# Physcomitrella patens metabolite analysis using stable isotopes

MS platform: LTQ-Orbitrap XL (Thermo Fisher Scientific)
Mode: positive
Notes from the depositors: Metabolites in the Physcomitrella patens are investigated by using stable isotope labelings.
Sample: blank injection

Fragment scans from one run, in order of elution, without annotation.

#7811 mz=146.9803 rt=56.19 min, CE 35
strong (>30%): 106.0123

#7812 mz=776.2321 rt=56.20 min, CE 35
strong (>30%): 371.9243 430.0468 446.0592 502.7286 503.7303 521.2667 647.4706 713.6503 716.9098 719.0358 727.8423 741.5119 759.0182
medium (5-30%): 341.1953 420.4639 429.2659 439.3735 445.0629 507.1310 575.6048 691.6141 727.1004

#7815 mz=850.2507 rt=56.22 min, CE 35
strong (>30%): 355.0550 804.4547 814.0558 814.8290
medium (5-30%): 262.2102 281.1286 370.9000 428.9293 444.9868 502.4914 503.2133 518.7129 529.6682 576.7159 606.5665 664.5117 717.6980 745.9044 800.5078 801.5391 831.5403 832.6893

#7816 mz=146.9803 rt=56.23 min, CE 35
strong (>30%): 105.9009
weak (<5%): 119.0982

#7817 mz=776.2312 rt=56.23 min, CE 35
strong (>30%): 281.2259 371.0677 502.8314 740.1774 740.9166 757.3713
medium (5-30%): 355.3215 428.8412 429.5120 445.1376 487.5194 521.3842 589.5388 631.9370 670.8525 687.5917 688.6957 715.1791 716.3095 723.8141 758.6450 759.6774

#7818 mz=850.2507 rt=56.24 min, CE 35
strong (>30%): 355.1361 815.4280
medium (5-30%): 281.2646 282.2535 342.0807 356.1268 403.2679 444.9001 502.8126 535.4455 546.6115 557.5151 577.4502 647.4846 714.4352 772.7658 790.6274 791.5060 804.6292 816.0783 832.6648 833.6165

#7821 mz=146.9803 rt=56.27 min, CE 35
strong (>30%): 105.9520
weak (<5%): 119.1236

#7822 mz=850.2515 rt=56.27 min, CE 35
strong (>30%): 280.9803 355.1433 370.9959 428.9171 444.7927 814.4814
medium (5-30%): 267.0891 340.8679 427.2011 502.2429 503.3617 545.3392 563.3362 591.4637 635.7147 647.2899 677.4517 688.1536 701.1435 719.1708 719.8684 789.7007

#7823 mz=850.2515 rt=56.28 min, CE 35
strong (>30%): 355.1868 356.2272 429.0130 519.4637 790.8643 801.5615 805.0611 814.7570 815.5549
medium (5-30%): 250.9823 340.9995 371.2144 430.1935 445.3845 504.0976 577.7595 662.6107 673.9244 687.6558 706.6933 727.4284 765.0423

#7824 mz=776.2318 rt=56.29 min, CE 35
strong (>30%): 281.1039 355.0670 371.0760 429.0721 502.9360 740.3945 757.3660
medium (5-30%): 531.5670 587.7952 603.5330 653.4851 657.5422 669.4594 675.6492 701.8939 714.9044 716.4575 729.7986 731.7762 739.6357 743.4725 759.2963

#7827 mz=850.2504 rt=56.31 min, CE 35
strong (>30%): 355.1428 814.7197
medium (5-30%): 267.1810 281.1454 325.3287 370.9160 428.7202 429.3419 445.0809 491.1376 502.7990 553.0691 606.9217 661.4401 734.5578 775.7676 789.3479 790.6138 792.7899 813.9798 831.6103 832.6512

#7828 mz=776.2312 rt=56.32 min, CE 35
strong (>30%): 281.1168 355.0673 370.8339 502.8854 715.6880 740.5602 757.6341 758.7167
medium (5-30%): 265.0659 266.8952 296.8540 341.1676 428.9948 444.8665 461.7719 672.5695 675.4537 713.7070 717.6818 729.4337 730.2524 739.8173

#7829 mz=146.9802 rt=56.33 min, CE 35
strong (>30%): 105.9741
weak (<5%): 119.0050

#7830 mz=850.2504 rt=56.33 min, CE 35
strong (>30%): 281.0361 355.2103 356.0989 371.1341 446.0627 503.0662 504.0200 703.7247 719.2854 777.4859 783.1875 806.1946 814.7179 815.7429 819.9688
medium (5-30%): 371.9471 445.1268 565.1783 577.7079 698.3621 790.7801 791.4634

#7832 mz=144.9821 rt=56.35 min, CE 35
strong (>30%): 103.9157
weak (<5%): 105.0264

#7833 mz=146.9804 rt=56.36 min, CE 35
strong (>30%): 105.9122
weak (<5%): 119.1087

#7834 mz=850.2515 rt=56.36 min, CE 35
strong (>30%): 267.1254 355.1700 444.9187 761.7794 789.5635 814.3798 831.5472 832.6572
medium (5-30%): 281.1698 371.0279 428.9766 491.4421 502.7640 513.0318 529.6360 545.4186 563.6241 575.7211 678.6574 771.6198 782.6869 833.2935

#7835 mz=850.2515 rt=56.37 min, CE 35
strong (>30%): 355.1090 356.0135 371.1025 445.1249 446.1286 503.9960 791.4247 815.6075 832.7335
medium (5-30%): 325.2473 342.3631 462.5030 573.6219 620.2538 664.5637 718.7230 765.6805 782.9819 792.4512 805.0699 814.6433 833.6191

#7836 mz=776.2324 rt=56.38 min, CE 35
strong (>30%): 281.1211 355.1134 428.9371 444.8047 502.7808 729.6326 740.1573 757.5383 759.5151
medium (5-30%): 251.2574 267.1075 297.0397 341.1281 371.0786 518.7075 531.4146 713.4019 715.5675 716.8487 727.4166 731.7365 758.6212

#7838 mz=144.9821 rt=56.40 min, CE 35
strong (>30%): 103.8762
weak (<5%): 104.9359

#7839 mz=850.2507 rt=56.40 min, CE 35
strong (>30%): 281.1055 355.1494 813.8071 814.5903
medium (5-30%): 267.2217 296.8964 341.0758 371.0511 434.4210 445.0688 502.7045 503.3163 589.5093 605.6116 635.6056 661.7407 663.7186 677.7993 763.0950 791.8036 831.0721 831.6817

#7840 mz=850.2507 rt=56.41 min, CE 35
strong (>30%): 281.0738 355.0464 356.1213 372.0977 428.8546 445.0812 577.5826 783.4202 815.1033 815.7701 832.6647
medium (5-30%): 282.1352 405.4714 430.0545 475.4904 493.5095 591.3782 765.6750 766.3796 778.3524 801.4270 805.3492

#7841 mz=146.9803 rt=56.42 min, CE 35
strong (>30%): 105.9151
weak (<5%): 119.1533

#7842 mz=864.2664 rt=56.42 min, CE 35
strong (>30%): 341.1842 355.0346
medium (5-30%): 250.9719 267.0344 281.2007 345.2231 370.9680 429.1328 444.9606 502.8970 576.4125 617.3974 631.4986 635.6661 747.4256 792.4617 803.5880 804.5234 805.4704 814.5506 818.7800 845.3303

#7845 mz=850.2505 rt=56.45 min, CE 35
strong (>30%): 354.9475 445.0629 502.6862 789.5271 813.9109 814.7098
medium (5-30%): 266.9384 281.1869 340.9199 371.0651 429.0437 517.5786 518.9559 561.4648 634.7518 649.4385 720.6546 775.2759 786.9326 831.6152 833.2725 834.2886

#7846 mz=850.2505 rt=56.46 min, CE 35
strong (>30%): 281.1340 354.9775 356.1773 370.7537 791.8384 814.6771 815.6175
medium (5-30%): 267.1016 268.1243 282.1411 419.3923 429.9552 503.9103 505.2364 507.4852 519.9623 545.4023 720.7813 763.6722 783.5938 790.8925 801.5492

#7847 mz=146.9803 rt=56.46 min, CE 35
strong (>30%): 105.9466

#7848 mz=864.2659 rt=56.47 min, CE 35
strong (>30%): 281.0559 355.0311 371.1168 428.9207
medium (5-30%): 267.1031 325.0066 341.0823 421.1931 444.9789 447.5110 502.4590 503.1447 518.8225 619.8356 647.5859 729.7430 773.6697 789.3686 803.5672 814.0786 827.5046 845.6497

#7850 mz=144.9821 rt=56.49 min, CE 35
strong (>30%): 103.8851
weak (<5%): 104.9630

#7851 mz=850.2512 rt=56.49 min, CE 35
strong (>30%): 281.1130 355.1649 813.9690 814.5869
medium (5-30%): 249.2087 267.1356 340.9773 371.0921 428.9343 445.0070 502.9272 561.2266 563.1503 583.2178 765.2507 775.8586 789.3093 790.5550 792.2222 801.3514 831.6095 832.4905
